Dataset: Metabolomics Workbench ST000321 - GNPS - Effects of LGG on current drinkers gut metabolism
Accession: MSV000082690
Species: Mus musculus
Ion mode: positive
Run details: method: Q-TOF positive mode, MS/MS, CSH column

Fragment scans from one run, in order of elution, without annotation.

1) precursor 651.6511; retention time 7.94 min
45.0293(806)  45.0508(632)  59.0636(9999)  59.0907(709)  64.9774(1766)
144.0025(1411)  144.0453(447)  216.9255(1703)  290.0000(433)  316.8174(475)
361.3547(435)  466.9506(602)  509.3919(512)  516.2272(438)  531.5339(460)
533.4595(1485)  544.4999(709)  545.3426(520)  590.0200(607)  627.1971(438)

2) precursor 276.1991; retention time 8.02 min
42.0307(1767)  58.0622(2612)  59.0323(4523)  59.0483(2276)  60.0821(3632)
76.0555(1093)  87.0671(1954)  88.0673(1598)  89.9095(1033)  92.0521(3484)
100.0408(1124)  115.0922(9999)  115.1393(1022)  131.0829(6337)  179.2001(1027)
220.7666(1132)  249.1035(2119)  273.3342(1011)

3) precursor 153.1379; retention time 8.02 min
43.0195(3069)  55.9721(1166)  69.0443(4929)  82.0996(2005)  96.0691(9999)
96.0990(1936)  108.0637(1135)  145.8937(1033)

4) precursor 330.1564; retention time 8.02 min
60.0657(3916)  60.0863(2964)  72.0789(1044)  73.0448(9999)  92.0958(1159)
145.0983(4572)  240.0656(1755)  240.1469(983)  256.0676(1930)  284.6872(1477)
312.1776(4729)  312.2419(1344)  314.3285(1235)  330.1577(6171)

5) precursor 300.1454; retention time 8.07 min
45.0326(1543)  67.0452(282)  93.0551(1182)  106.0657(9999)  106.1355(310)
107.0768(942)  121.0117(1183)  134.0416(503)  147.0345(493)  208.0580(257)
236.0971(613)  254.0966(1662)  256.8235(259)  270.0901(1315)  282.1313(667)
300.1445(8276)

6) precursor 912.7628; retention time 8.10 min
163.1443(283)  197.1450(256)  222.7804(317)  244.2068(363)  277.2183(468)
279.2449(549)  281.0413(1152)  339.2742(491)  356.0715(1526)  357.1282(260)
378.0977(319)  397.2993(341)  411.3515(304)  431.7452(283)  433.0751(757)
519.4256(345)  597.4764(2132)  599.5073(1494)  599.5741(549)  612.2155(447)
619.4921(837)  626.4214(267)  666.2410(303)  699.1501(590)  703.2562(453)
751.6147(478)  779.6178(620)  821.4948(433)  867.1238(302)  877.7311(9999)
878.0477(430)  878.1758(254)  878.7042(423)  878.9857(356)  895.3564(267)
912.7650(496)

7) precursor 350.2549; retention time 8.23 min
50.9129(822)  52.0338(978)  83.0677(833)  87.0582(9999)  89.0403(8525)
89.0994(909)  97.9688(911)  115.0527(5229)  115.0963(6801)  130.0637(1146)
181.8625(898)  197.1070(3642)  210.7760(826)  241.2146(825)  251.2185(908)
271.3157(825)  278.2566(1053)  292.9327(2246)  294.0527(1280)  314.6951(823)
345.0027(825)

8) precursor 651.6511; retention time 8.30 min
59.0615(9999)  60.0627(233)  83.0509(1391)  83.0930(365)  147.9193(268)
148.0944(269)  167.0209(262)  167.8890(226)  175.0567(269)  230.8737(276)
270.9092(247)  284.1326(247)  287.8627(227)  304.0021(254)  316.8082(248)
358.1419(227)  408.9832(277)  468.8904(310)  494.9774(226)  514.4236(364)
559.1680(227)  569.4017(253)  590.8199(333)  601.9913(219)  625.3246(381)
638.0778(226)

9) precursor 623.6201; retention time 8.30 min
59.0608(9999)  59.0909(1138)  73.9565(673)  89.0577(2512)  103.0243(566)
117.0868(1599)  149.9131(1916)  193.1191(1080)  196.8380(620)  222.9987(668)
223.1265(627)  254.7913(582)  313.3116(3803)  315.3444(607)  327.3925(697)
332.1944(839)  343.7343(1034)  409.4401(1680)  445.3743(566)  446.9759(823)
462.1239(721)  483.2907(638)  525.3596(669)  537.2378(4008)  537.4607(668)
555.8994(792)  579.5769(1031)  580.3135(715)  619.4398(580)

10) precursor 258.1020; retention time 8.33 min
49.9746(908)  62.0594(3918)  62.0900(850)  67.0525(4721)  67.0941(1311)
70.8960(788)  92.9685(842)  93.0570(4384)  106.0683(6757)  122.8433(931)
131.0209(875)  133.0122(4118)  150.0422(1202)  175.0923(7738)  175.1405(1185)
175.1712(845)  186.0574(9999)  220.2023(839)  220.9780(987)  240.0837(1412)
258.1008(8105)

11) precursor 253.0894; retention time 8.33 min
43.0188(2634)  43.0545(3962)  59.0582(5312)  75.9701(966)  96.0673(1255)
106.0800(1689)  108.9241(3071)  112.0287(1244)  116.9658(9999)  117.0069(1052)
123.0749(7084)  162.2065(965)  195.0360(2546)  196.9423(1157)  228.8862(2208)
240.0828(1139)

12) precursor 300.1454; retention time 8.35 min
51.0565(276)  70.9214(991)  70.9588(252)  79.0497(254)  89.0548(1239)
93.0607(1366)  106.0665(7294)  106.1426(353)  107.0682(469)  107.0912(252)
137.0119(1658)  137.0476(287)  147.0341(586)  149.0491(469)  168.9929(680)
175.0261(235)  236.0836(745)  252.0857(575)  257.0806(739)  263.2378(331)
282.1238(933)  290.7936(251)  295.3463(253)  300.1479(9999)

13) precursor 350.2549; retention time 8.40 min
50.0762(726)  61.0101(2389)  61.0273(1882)  87.0635(1434)  88.0642(2134)
88.8666(681)  89.0484(6816)  96.9235(1095)  115.0612(1731)  115.0928(9999)
115.1318(999)  117.0687(731)  119.9072(681)  124.1137(772)  149.9244(697)
171.1201(2101)  171.1438(1557)  199.8475(778)  227.2222(1229)  300.8505(863)
312.8179(1588)  324.2427(1181)

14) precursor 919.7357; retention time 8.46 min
72.9027(125)  80.9455(350)  112.0826(101)  203.1082(108)  220.7917(105)
245.1647(108)  295.3462(108)  304.3273(109)  364.8908(101)  385.0445(216)
485.3124(109)  542.8103(116)  568.9350(101)  637.4850(214)  655.3867(126)
677.4385(112)  717.7871(104)  729.6260(186)  766.0768(117)  817.8116(133)
867.8830(151)  911.9157(100)  919.7366(9999)

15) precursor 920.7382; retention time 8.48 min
107.0470(108)  150.0991(165)  160.1361(106)  211.8618(159)  295.6872(117)
301.2193(190)  317.8416(116)  319.2216(136)  326.3322(100)  338.7892(106)
378.8577(131)  383.2980(192)  416.3012(108)  421.0380(253)  435.6812(177)
451.3761(165)  477.5367(107)  500.6545(121)  528.1755(177)  528.2465(107)
530.3353(342)  530.3774(98)  581.8727(116)  637.4849(152)  638.4706(236)
665.9144(116)  709.3800(116)  840.7347(122)  858.3823(99)  859.4091(243)
920.7454(9999)

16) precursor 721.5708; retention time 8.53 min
42.0323(149)  59.0603(4299)  71.9788(64)  87.8946(84)  118.8381(98)
118.9865(288)  146.9569(88)  208.9205(61)  258.8965(61)  347.2845(454)
349.9547(64)  363.4265(78)  397.2720(5732)  397.3968(164)  397.4496(177)
398.2624(69)  398.4351(80)  398.6644(80)  398.9051(209)  398.9620(70)
399.0586(107)  400.4467(80)  419.3636(61)  421.4833(83)  520.1837(64)
535.5573(165)  544.3262(74)  548.5763(66)  576.9367(61)  585.5639(93)
721.5790(9999)

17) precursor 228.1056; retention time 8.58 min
43.0186(1682)  43.0487(507)  67.0562(430)  81.1010(432)  93.0590(2929)
106.0656(9999)  106.1302(582)  134.8557(442)  140.0180(1241)  140.0562(430)
150.0358(920)  168.0538(1257)  178.0598(1042)  186.0612(8236)  186.1377(456)
210.1012(1286)  228.1021(6030)

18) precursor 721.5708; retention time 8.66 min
59.0605(8310)  162.0606(109)  200.0548(291)  226.1550(128)  228.8188(116)
342.9683(322)  380.6659(103)  380.7039(110)  394.0789(102)  397.2776(7109)
397.4521(198)  398.2961(126)  428.2328(179)  428.6840(103)  445.9325(111)
514.7355(116)  519.0794(179)  690.7759(137)  713.8516(151)  719.5078(115)
721.5816(9999)

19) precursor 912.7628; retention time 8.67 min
51.9645(371)  59.0601(1517)  60.0673(462)  181.1583(556)  279.2307(1046)
337.2706(976)  342.0839(387)  353.2740(1059)  361.3158(595)  415.8542(410)
439.3741(614)  515.3860(763)  516.7732(483)  573.7372(708)  580.8810(371)
595.4733(481)  597.4711(2062)  599.4984(5942)  601.0522(354)  601.5287(865)
613.4735(585)  615.5029(9999)  615.6925(469)  615.8149(382)  616.3029(464)
616.5219(335)  640.7325(1587)  666.1431(357)  677.8692(363)  697.5781(831)
776.5419(531)  875.3276(1039)  877.7227(659)  893.6788(540)  895.7447(818)
912.7520(660)

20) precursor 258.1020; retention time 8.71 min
73.0654(973)  93.0582(4907)  93.1064(453)  99.0236(515)  106.0642(9999)
106.0951(2265)  133.0109(936)  159.0918(1050)  180.7952(483)  186.0557(2197)
198.0724(493)  226.0289(1451)  240.0846(4528)  242.0565(1726)  258.1052(5795)

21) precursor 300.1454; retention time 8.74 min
45.0345(2096)  83.0990(375)  89.0569(511)  93.0584(1505)  93.1073(321)
106.0641(9975)  107.9808(608)  137.0079(688)  138.1115(430)  143.0826(500)
147.0407(665)  149.0521(795)  168.0479(1182)  182.0255(535)  209.8207(338)
224.0485(1176)  234.0870(600)  236.0854(746)  264.1270(450)  270.9945(385)
282.1329(2959)  282.1989(622)  297.9018(875)  300.1441(9999)

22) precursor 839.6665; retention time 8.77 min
45.0461(3320)  59.0632(1439)  79.9614(812)  102.9134(736)  117.0878(2514)
146.1781(793)  179.1077(796)  180.7874(915)  201.0751(797)  236.9780(1241)
257.7713(1466)  261.2403(914)  272.8224(808)  301.0000(732)  308.3490(803)
374.4439(864)  410.6840(786)  426.6531(854)  430.9946(793)  498.9978(817)
543.6642(1128)  558.4487(732)  573.3318(3073)  592.5777(988)  595.5722(1892)
600.3345(734)  636.1644(734)  641.0301(772)  689.6293(757)  699.2109(804)
705.9556(732)  713.6223(1099)  746.8679(1473)  775.1987(856)  802.5916(732)
839.6644(9999)

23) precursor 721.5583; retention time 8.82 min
59.0601(9999)  60.0884(222)  63.0721(185)  66.9199(193)  86.1099(176)
97.8892(232)  109.0999(506)  164.8246(221)  182.8997(231)  184.9195(206)
212.1041(270)  339.9218(181)  347.2779(258)  347.3111(207)  347.3729(334)
366.7910(222)  397.2749(5661)  397.4276(180)  398.2682(291)  398.4747(382)
415.0465(184)  415.4572(214)  451.3955(350)  462.4139(172)  469.3951(289)
497.7542(182)  562.0747(206)  577.3955(179)  604.7905(240)  684.7242(195)
698.9521(233)

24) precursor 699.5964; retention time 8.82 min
45.9614(426)  71.9786(432)  73.0286(1865)  73.0745(468)  95.0843(853)
96.0174(430)  97.1126(813)  99.1203(1561)  105.0018(9999)  105.0785(475)
111.1130(4370)  123.0114(3088)  123.0473(638)  155.1883(459)  177.0269(510)
177.0899(404)  197.2267(2001)  249.0055(1001)  287.1831(475)  302.7463(497)
305.7296(471)  347.8996(3676)  357.2796(887)  390.1209(1064)  390.7351(825)
397.3125(428)  405.1939(424)  429.3016(959)  442.3450(589)  447.3058(715)
502.5748(820)  511.9504(434)  512.2239(480)  516.5090(507)  610.1124(424)
699.6029(1880)

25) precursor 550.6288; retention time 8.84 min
45.0348(247)  45.0470(221)  57.0703(251)  61.9431(208)  64.0843(223)
85.0968(285)  90.9812(309)  126.0344(172)  127.8270(212)  133.0897(1007)
141.8779(514)  204.0771(157)  230.9019(194)  254.8826(186)  285.0625(149)
288.9092(250)  288.9644(227)  312.8736(210)  344.3095(184)  441.9984(222)
449.6512(197)  462.0745(435)  547.5882(185)  550.6252(9999)

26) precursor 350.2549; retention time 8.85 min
42.9967(687)  56.0454(2069)  87.0641(9853)  87.1236(643)  89.0415(2024)
98.8520(683)  115.0580(4255)  115.0892(9999)  115.1197(840)  117.0936(897)
143.0493(1105)  143.0922(4519)  163.9526(672)  171.1199(3698)  171.1720(673)
220.1338(4087)  220.1797(1082)  242.1967(629)  247.1281(1529)  251.1184(729)
253.8746(855)  259.8622(815)  304.9382(637)  344.9493(792)

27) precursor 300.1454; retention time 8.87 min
45.0345(1103)  57.0709(937)  80.0525(1496)  80.0925(299)  93.0591(2746)
99.0739(1669)  100.1110(1085)  106.0650(9999)  106.1231(449)  107.0794(477)
115.0946(1421)  132.0893(949)  142.0204(309)  196.0445(336)  203.0592(332)
229.9308(541)  231.8436(705)  272.1409(1273)  272.9171(289)  282.1339(540)
300.1483(7851)

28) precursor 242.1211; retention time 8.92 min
75.0847(361)  78.0357(512)  78.1072(225)  91.0226(879)  93.0541(2119)
106.0660(9999)  154.0728(505)  166.0303(315)  168.0450(670)  168.0804(236)
214.1026(731)  229.8604(209)  242.1219(3278)

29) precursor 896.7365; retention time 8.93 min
55.0551(275)  67.0529(729)  69.0374(1229)  96.8923(285)  122.8831(361)
137.1025(326)  156.1494(201)  160.9657(226)  166.1444(210)  300.2033(647)
320.2210(356)  320.2561(201)  331.0427(210)  360.2484(290)  368.9842(215)
433.2630(260)  437.4699(198)  440.8703(365)  522.1906(210)  535.6324(365)
536.3736(214)  540.2609(226)  550.3744(292)  616.4813(303)  620.2115(214)
629.2383(226)  640.4680(1222)  640.5905(195)  641.0015(349)  647.5146(195)
741.0238(210)  893.0031(437)  896.7462(9999)

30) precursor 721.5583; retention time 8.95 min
59.0608(9999)  69.0455(507)  90.0184(161)  98.9092(153)  169.1416(182)
298.1665(150)  332.9527(241)  347.2897(814)  357.7397(204)  366.2090(193)
367.3420(150)  383.3211(321)  390.8607(529)  391.6997(155)  397.2743(4277)
397.3705(270)  397.4170(229)  456.0572(290)  575.9295(182)  585.4863(361)
585.5523(153)  607.3904(365)  650.6313(183)  661.4227(391)

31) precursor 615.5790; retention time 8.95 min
59.0598(688)  80.9492(519)  146.9366(239)  172.0073(197)  206.8758(207)
208.0250(393)  226.9352(231)  288.2233(213)  295.1984(247)  344.2245(197)
357.6851(202)  392.0634(262)  410.8573(543)  410.8973(288)  442.5181(214)
482.4951(197)  515.9221(214)  521.8494(236)  549.9565(197)  572.6891(748)
597.3751(835)  603.2782(262)  615.5819(9999)

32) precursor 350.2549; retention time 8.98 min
45.0346(501)  59.0273(1055)  70.0590(453)  87.0630(3308)  87.1050(509)
89.0498(416)  115.0198(1355)  115.0581(1854)  115.0918(9999)  115.1532(509)
117.0691(2218)  117.0997(621)  143.0858(5532)  143.1616(453)  144.1149(1133)
144.1560(654)  171.1212(8056)  177.1075(784)  188.1461(2793)  249.0572(521)
265.9519(618)  279.0480(404)  282.2380(473)  293.1748(1859)  314.0648(527)
343.1166(442)

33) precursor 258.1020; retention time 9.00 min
40.9243(387)  43.9345(307)  45.0420(395)  55.0214(1135)  55.0530(442)
60.9865(315)  68.0523(342)  93.0574(2012)  105.8911(414)  106.0663(9999)
112.9430(316)  167.1601(310)  182.0328(345)  186.0616(490)  186.1008(413)
198.0879(751)  217.1247(292)  241.1017(339)  242.0719(1057)  258.0985(8593)

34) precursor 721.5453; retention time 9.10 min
59.0609(9999)  80.0281(186)  157.1837(278)  219.2077(234)  239.2646(199)
242.0090(199)  342.9783(199)  357.1639(543)  357.1975(186)  372.7058(241)
377.3051(321)  385.8324(215)  397.2698(4171)  397.7938(192)  398.9665(351)
421.8232(350)  424.2354(198)  470.2215(332)  472.7067(215)  483.0182(207)
513.4977(265)  519.4452(202)  528.4689(467)  529.7512(213)  535.6687(189)
570.2781(186)  581.7613(215)  586.1752(185)  605.4878(405)  637.9465(185)
679.5295(190)  680.2182(212)  686.4504(288)

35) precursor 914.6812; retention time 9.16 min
124.9983(137)  173.9542(359)  173.9787(206)  218.7560(186)  236.0769(118)
277.2227(724)  281.7843(129)  298.0840(428)  371.0952(646)  375.2220(127)
400.0190(119)  402.7232(118)  421.6814(135)  485.4391(166)  524.7917(129)
525.0518(309)  525.1641(138)  562.6276(222)  601.5038(342)  601.7424(140)
603.4916(153)  615.4856(1115)  617.5056(1000)  617.5812(256)  642.6721(189)
647.3082(305)  660.4760(211)  749.0170(183)  799.8771(157)  837.5479(118)
856.6445(220)  880.7704(239)  914.6684(9999)

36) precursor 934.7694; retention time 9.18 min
59.0284(3100)  59.0609(9999)  59.0865(1100)  60.0549(1723)  60.0811(2839)
92.9123(357)  144.9719(320)  151.1996(427)  182.1024(401)  218.9169(507)
248.7994(315)  339.2440(348)  343.1804(347)  367.3856(330)  374.3321(400)
395.2881(349)  401.8703(401)  406.3042(323)  421.2978(1462)  430.2786(508)
455.7372(385)  468.1562(349)  473.8911(360)  515.8563(322)  535.6114(350)
602.8699(1044)  602.9432(515)  637.9901(328)  711.5976(329)  741.1166(405)
748.8004(696)  752.2606(326)  855.5741(322)  884.5109(374)

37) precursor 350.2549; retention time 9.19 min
52.0668(570)  62.9672(630)  86.0576(1299)  87.0624(5414)  91.8695(726)
103.0472(779)  115.0508(2335)  115.0930(9999)  115.1245(1452)  117.0693(5776)
143.0905(3061)  157.0818(1667)  171.1129(1881)  249.0652(627)  298.2652(622)
303.1658(675)  306.9983(628)

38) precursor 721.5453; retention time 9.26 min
40.9282(144)  42.0341(226)  59.0613(9999)  60.0533(196)  60.0688(225)
141.9111(144)  218.8228(149)  220.8901(218)  277.0027(145)  296.8391(215)
344.4058(154)  348.1469(176)  355.3972(156)  358.7698(159)  395.3231(226)
397.2806(4221)  398.0335(185)  425.3066(238)  425.3508(145)  426.8429(156)
450.2979(503)  458.7422(158)  558.2857(154)  606.7266(154)  616.7279(185)
641.6516(472)  720.0353(155)

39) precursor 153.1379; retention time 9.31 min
41.0398(3459)  42.0326(629)  49.8973(854)  82.0677(1714)  82.0857(878)
87.0465(599)  92.9251(1096)  96.0651(9999)  96.0887(2912)  96.1297(666)
109.0751(876)  138.0853(1208)  153.1347(1372)

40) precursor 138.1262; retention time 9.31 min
43.0245(1961)  81.0712(2373)  90.9911(1249)  93.0685(9999)  94.0712(2683)
105.0706(2041)  122.0997(3320)
